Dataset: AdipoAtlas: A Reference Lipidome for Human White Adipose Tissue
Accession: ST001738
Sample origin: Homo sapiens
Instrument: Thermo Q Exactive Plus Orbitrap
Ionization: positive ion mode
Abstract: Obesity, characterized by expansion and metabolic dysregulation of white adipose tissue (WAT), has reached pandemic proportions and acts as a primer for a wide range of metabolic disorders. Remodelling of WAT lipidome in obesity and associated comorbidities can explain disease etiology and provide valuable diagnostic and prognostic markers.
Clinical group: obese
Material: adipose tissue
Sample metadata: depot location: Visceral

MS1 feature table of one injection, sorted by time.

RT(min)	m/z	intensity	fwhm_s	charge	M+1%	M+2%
0.88	270.218	8.3e5	8	-	-	-
0.88	216.088	8.3e5	8	-	-	-
0.88	691.450	7.6e5	8	-	-	-
0.88	772.549	7.0e5	3	-	-	-
0.88	714.537	6.9e5	6	-	-	-
0.88	342.081	6.0e5	7	-	-	-
0.88	642.516	6.0e5	3	-	-	-
0.88	239.067	4.6e5	6	-	-	-
0.88	352.178	4.6e5	6	-	-	-
0.88	230.129	4.5e5	4	-	-	-
0.89	742.495	2.2e6	10	1	43	-
0.89	620.437	2.2e6	6	1	34	-
0.89	659.477	1.9e6	7	-	-	-
0.89	327.089	1.8e6	8	-	-	-
0.89	686.505	1.7e6	6	1	46	-
0.89	299.258	1.1e6	10	-	-	-
0.89	628.500	1.1e6	6	1	35	-
0.89	279.144	1.1e6	10	-	-	-
0.89	224.139	1.0e6	15	-	-	-
0.89	587.456	9.0e5	6	-	-	-
0.89	770.526	7.8e5	9	-	-	-
0.89	400.254	7.8e5	7	-	-	-
0.89	296.170	5.3e5	11	-	-	-
0.89	603.535	5.0e5	9	-	-	-
0.89	247.155	4.7e5	6	-	-	-
0.89	790.560	4.4e5	3	-	-	-
0.89	304.235	4.3e5	6	-	-	-
0.89	328.233	4.2e5	4	-	-	-
0.89	409.227	4.2e5	5	-	-	-
0.89	294.181	4.1e5	10	-	-	-
0.89	207.149	1.7e6	9	-	-	-
0.89	373.226	1.4e6	7	-	-	-
0.89	331.259	9.3e5	11	-	-	-
0.89	155.082	5.9e5	9	-	-	-
0.89	187.123	4.7e5	8	-	-	-
0.89	293.211	4.3e5	12	-	-	-
0.89	301.126	3.5e5	5	-	-	-
0.90	319.227	4.0e5	5	-	-	-
0.91	284.259	2.9e5	5	-	-	-
0.92	586.453	2.4e6	7	-	-	-
